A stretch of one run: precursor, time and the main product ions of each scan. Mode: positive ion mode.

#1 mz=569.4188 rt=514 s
vs, > 50 % | 569.421
m, 4–15 % | 567.383
w, ≤ 4 % | 133.092,226.958,322.878,566.394,566.437,566.897,567.297

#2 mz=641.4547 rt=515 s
vs, > 50 % | 641.455
w, ≤ 4 % | 117.094,175.138,325.210,337.115,389.261,447.305,505.351,639.444

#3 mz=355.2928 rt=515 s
vs, > 50 % | 355.293
w, ≤ 4 % | 215.028

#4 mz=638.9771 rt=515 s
vs, > 50 % | 117.094,175.139,325.212,337.118,389.263,447.301,505.347,637.422
s, 15–50 % | 233.180,305.169,313.209,331.216,635.439,636.433

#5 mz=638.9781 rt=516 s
vs, > 50 % | 117.093,175.138,325.207,337.114,389.265,447.305,505.350,621.435,635.458,636.432,637.391,637.425
s, 15–50 % | 331.218,563.392

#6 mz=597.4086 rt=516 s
vs, > 50 % | 597.407
m, 4–15 % | 574.401,574.910
w, ≤ 4 % | 87.046,177.119,261.141,447.304,545.380,545.897,575.413,594.353,594.409,595.362,595.694

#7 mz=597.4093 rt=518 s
vs, > 50 % | 597.408
m, 4–15 % | 261.139,574.397,574.910
w, ≤ 4 % | 87.048,203.129,301.186,338.123,428.244,575.410,594.376,594.922,595.344,595.430

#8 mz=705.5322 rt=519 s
vs, > 50 % | 705.532
m, 4–15 % | 365.147
w, ≤ 4 % | 158.971,184.081,365.083,366.152,701.977,702.468,702.546,703.478,703.511,703.975

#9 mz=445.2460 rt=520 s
vs, > 50 % | 443.348
s, 15–50 % | 315.104,389.187,445.248
m, 4–15 % | 179.072,259.038,289.129,390.191

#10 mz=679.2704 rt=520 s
vs, > 50 % | 365.148
s, 15–50 % | 337.115,366.151,677.467
m, 4–15 % | 338.119,675.518,675.972,676.470,676.522
w, ≤ 4 % | 367.153,641.956,642.466,676.968

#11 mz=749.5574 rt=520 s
vs, > 50 % | 749.561
w, ≤ 4 % | 337.119,365.148,725.511,726.184,746.493,746.558,747.423,747.521

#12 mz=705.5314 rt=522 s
vs, > 50 % | 705.532
m, 4–15 % | 365.147
w, ≤ 4 % | 184.081,226.959,366.150,542.468,670.481,670.983,701.982,702.482,702.526,703.479

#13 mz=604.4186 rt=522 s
vs, > 50 % | 604.418
m, 4–15 % | 365.150,601.440,602.446
w, ≤ 4 % | 101.065,261.116,366.150,428.244,428.743

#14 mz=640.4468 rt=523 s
vs, > 50 % | 640.445
m, 4–15 % | 325.209,337.115,637.536
w, ≤ 4 % | 115.078,305.172,337.085,590.904,591.403,604.921,637.430,638.403,638.472,638.525

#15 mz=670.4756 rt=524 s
vs, > 50 % | 670.476
w, ≤ 4 % | 117.096,175.139,365.148,447.305,640.451,667.403,667.461,667.531,667.897,668.455,668.533

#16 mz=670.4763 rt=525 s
vs, > 50 % | 670.476
w, ≤ 4 % | 117.094,365.145,563.397,667.410,667.467,667.530

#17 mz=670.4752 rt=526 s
vs, > 50 % | 670.476
w, ≤ 4 % | 117.094,365.150,389.260,447.308,667.436

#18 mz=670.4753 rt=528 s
vs, > 50 % | 670.475
w, ≤ 4 % | 117.094,175.139,389.263,447.306,505.348

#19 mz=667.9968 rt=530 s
vs, > 50 % | 117.094,175.138,389.263,447.308,505.349,621.435,665.479
s, 15–50 % | 157.109,186.131,233.180,407.215,448.310,563.394,622.438

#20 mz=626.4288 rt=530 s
vs, > 50 % | 626.430
s, 15–50 % | 623.051
m, 4–15 % | 541.022,603.427,603.928,623.376,623.414,624.051
w, ≤ 4 % | 450.258,623.464,623.754,623.883,624.377,624.433

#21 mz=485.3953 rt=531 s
vs, > 50 % | 485.396
m, 4–15 % | 437.351,447.339,483.353,483.391

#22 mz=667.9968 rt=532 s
vs, > 50 % | 175.140,233.185,331.223,365.147,389.263,407.219,447.307,459.336,563.388,621.440,664.493,665.427,665.511,666.469

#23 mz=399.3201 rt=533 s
vs, > 50 % | 399.321
s, 15–50 % | 397.341
w, ≤ 4 % | 105.036,337.115

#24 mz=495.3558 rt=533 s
vs, > 50 % | 459.335,495.355
m, 4–15 % | 90.979,158.969,226.959,400.860,457.313,493.365
w, ≤ 4 % | 220.941,360.860,402.857

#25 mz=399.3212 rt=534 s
vs, > 50 % | 399.321
m, 4–15 % | 337.113,397.306,397.339
w, ≤ 4 % | 383.341

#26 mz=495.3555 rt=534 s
vs, > 50 % | 459.337,495.356
m, 4–15 % | 90.978,158.968,226.957,360.867,493.359,493.391

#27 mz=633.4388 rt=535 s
vs, > 50 % | 633.439
s, 15–50 % | 631.443
m, 4–15 % | 226.959,630.427
w, ≤ 4 % | 101.063,158.975,337.112,608.057,608.404,608.730,630.478,630.932

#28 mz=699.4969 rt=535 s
vs, > 50 % | 699.498
m, 4–15 % | 697.482
w, ≤ 4 % | 117.095,226.958,311.307,337.114,349.192,459.333,669.469,670.978,696.123,696.453,696.794,697.993

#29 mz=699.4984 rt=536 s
vs, > 50 % | 699.498
w, ≤ 4 % | 117.093,175.140,186.130,337.114,349.194,621.433,670.468,696.118,696.465,696.789,696.973,697.484,697.983

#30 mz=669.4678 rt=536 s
vs, > 50 % | 669.469
m, 4–15 % | 365.147,666.771,667.103,667.433
w, ≤ 4 % | 115.078,325.210,633.443,633.946,666.415,666.462,666.521,667.762,667.922

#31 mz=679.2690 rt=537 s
vs, > 50 % | 365.147
s, 15–50 % | 337.115,366.151
m, 4–15 % | 338.118,677.458
w, ≤ 4 % | 367.154,675.972,676.469,676.955

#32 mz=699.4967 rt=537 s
vs, > 50 % | 699.498
w, ≤ 4 % | 117.095,175.139,389.262,447.308,505.351,563.397,696.464,697.489,697.983

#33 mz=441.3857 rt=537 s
vs, > 50 % | 441.386
m, 4–15 % | 149.100,189.166,233.198,287.243
w, ≤ 4 % | 135.120,137.136,147.121,150.104,177.170,233.089,235.181,241.203,423.378

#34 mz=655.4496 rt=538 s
vs, > 50 % | 655.451
s, 15–50 % | 337.115,338.118
m, 4–15 % | 339.119,632.453,652.097,652.428,653.454
w, ≤ 4 % | 87.046,305.165,365.147,632.953,652.751,652.947

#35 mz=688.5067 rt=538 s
vs, > 50 % | 686.471,686.975
m, 4–15 % | 117.095,175.139,331.221,371.255,389.264,447.308,505.346,621.437,655.445,655.957,679.477,685.470

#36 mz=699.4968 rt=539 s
vs, > 50 % | 699.498
w, ≤ 4 % | 117.094,389.264,447.307,505.351,563.397,679.480,697.483

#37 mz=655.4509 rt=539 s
vs, > 50 % | 655.452
s, 15–50 % | 337.115,338.119
m, 4–15 % | 339.120,632.449,652.430,653.456
w, ≤ 4 % | 87.047,311.302,632.953,633.453,652.088,652.762,652.954

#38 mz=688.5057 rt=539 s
vs, > 50 % | 686.471,686.972
s, 15–50 % | 117.095,447.308
m, 4–15 % | 175.139,233.181,313.208,331.225,389.262,505.350,563.395,621.436,655.450,679.481

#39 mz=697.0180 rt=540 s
vs, > 50 % | 117.095,175.138,389.261,447.305,621.430,693.477,694.474,695.474
s, 15–50 % | 157.110,186.129,505.352,563.394,664.965,679.476

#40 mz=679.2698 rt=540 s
vs, > 50 % | 337.114,365.146
s, 15–50 % | 366.150
m, 4–15 % | 338.118,677.464
w, ≤ 4 % | 367.152,642.444,642.947,676.463,676.974,677.407

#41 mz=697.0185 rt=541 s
vs, > 50 % | 117.095,157.107,175.139,186.129,389.261,447.305,505.353,506.357,563.397,621.436,664.457,693.480,694.479,695.485

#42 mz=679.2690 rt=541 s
vs, > 50 % | 365.146
s, 15–50 % | 337.115,366.150
m, 4–15 % | 338.119,367.155,677.464
w, ≤ 4 % | 117.093,365.079,676.458,677.409

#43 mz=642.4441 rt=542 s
vs, > 50 % | 642.443
s, 15–50 % | 325.210
m, 4–15 % | 322.879,326.211,337.116,338.118,639.420,640.444
w, ≤ 4 % | 133.091,144.082,417.250,593.723,623.412,638.748

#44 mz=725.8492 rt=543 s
vs, > 50 % | 725.852
m, 4–15 % | 593.341,723.418,723.505
w, ≤ 4 % | 337.110,409.275,437.293,438.305,467.324,621.349,699.483,699.989,722.466,723.982

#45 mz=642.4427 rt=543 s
vs, > 50 % | 642.442
m, 4–15 % | 325.204,337.113,639.409,640.446
w, ≤ 4 % | 166.099,338.117,622.737,639.948

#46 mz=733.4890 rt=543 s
vs, > 50 % | 699.497,699.996
s, 15–50 % | 700.501,701.004
m, 4–15 % | 698.486,698.989,701.511,707.478,730.506,731.474,731.540,731.982
w, ≤ 4 % | 702.475,730.841

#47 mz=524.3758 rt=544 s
vs, > 50 % | 524.376
w, ≤ 4 % | 184.891,322.874,390.869,521.367,521.482

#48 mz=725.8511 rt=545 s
vs, > 50 % | 725.851
m, 4–15 % | 723.404,723.514
w, ≤ 4 % | 117.093,215.151,337.113,351.743,438.300,496.358,621.341,679.480,699.502,722.503,722.995

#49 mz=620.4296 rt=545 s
vs, > 50 % | 620.429
s, 15–50 % | 478.002,540.020,558.027
m, 4–15 % | 331.961,337.114,393.985,415.981,455.998,476.009,541.026,617.454,618.423,618.928

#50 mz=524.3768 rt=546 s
vs, > 50 % | 524.377
w, ≤ 4 % | 240.925,252.885,322.880,337.114,521.394,521.983

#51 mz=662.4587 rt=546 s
vs, > 50 % | 662.460
s, 15–50 % | 658.946
m, 4–15 % | 365.145,599.441,659.452,659.525,659.948,660.458
w, ≤ 4 % | 598.420,598.932,621.431,632.942,660.515

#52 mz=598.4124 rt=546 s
vs, > 50 % | 598.416
m, 4–15 % | 283.157,365.147,595.364,596.410
w, ≤ 4 % | 233.085,337.106

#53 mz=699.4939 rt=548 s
vs, > 50 % | 699.495
m, 4–15 % | 697.483
w, ≤ 4 % | 115.078,175.136,226.957,331.215,337.115,447.302,505.342,648.444,662.464,696.474,696.970,697.984

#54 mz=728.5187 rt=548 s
vs, > 50 % | 728.518
s, 15–50 % | 725.517,725.852,726.187
m, 4–15 % | 724.988,726.521,726.855
w, ≤ 4 % | 175.139,447.305,563.397,599.443,698.488,724.486,725.994

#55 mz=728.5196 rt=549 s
vs, > 50 % | 728.519
s, 15–50 % | 725.516,725.852,726.188
m, 4–15 % | 724.988,726.521
w, ≤ 4 % | 117.095,389.264,447.304,563.390,724.492,725.403,725.988,726.854

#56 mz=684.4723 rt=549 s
vs, > 50 % | 684.473
s, 15–50 % | 680.961
m, 4–15 % | 366.149,661.470,681.462,681.965
w, ≤ 4 % | 87.046,337.114,338.119,365.148,367.155,661.966,662.477,682.470

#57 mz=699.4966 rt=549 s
vs, > 50 % | 699.495
m, 4–15 % | 226.959,696.482,697.481,697.981
w, ≤ 4 % | 166.098,273.194,349.193,355.289,447.299,696.429,696.554,696.968,697.810

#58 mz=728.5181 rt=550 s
vs, > 50 % | 728.518
m, 4–15 % | 725.516,725.852,726.186
w, ≤ 4 % | 117.094,447.304,505.347,563.392,679.480,724.987,725.992,726.518,726.855

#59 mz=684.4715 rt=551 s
vs, > 50 % | 684.473
s, 15–50 % | 680.960
m, 4–15 % | 366.151,661.468,681.464
w, ≤ 4 % | 337.112,338.118,339.119,365.147,367.155,661.971,662.473,681.967,682.464

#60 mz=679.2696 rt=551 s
vs, > 50 % | 365.147
s, 15–50 % | 337.114,366.150
m, 4–15 % | 338.118,677.474
w, ≤ 4 % | 367.155,676.973

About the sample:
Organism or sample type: Homo sapiens
Instrument: impact
This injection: method: C18 RP-UHPLC, positive mode, Bruker Maxis Impact; material: Urine
Dataset: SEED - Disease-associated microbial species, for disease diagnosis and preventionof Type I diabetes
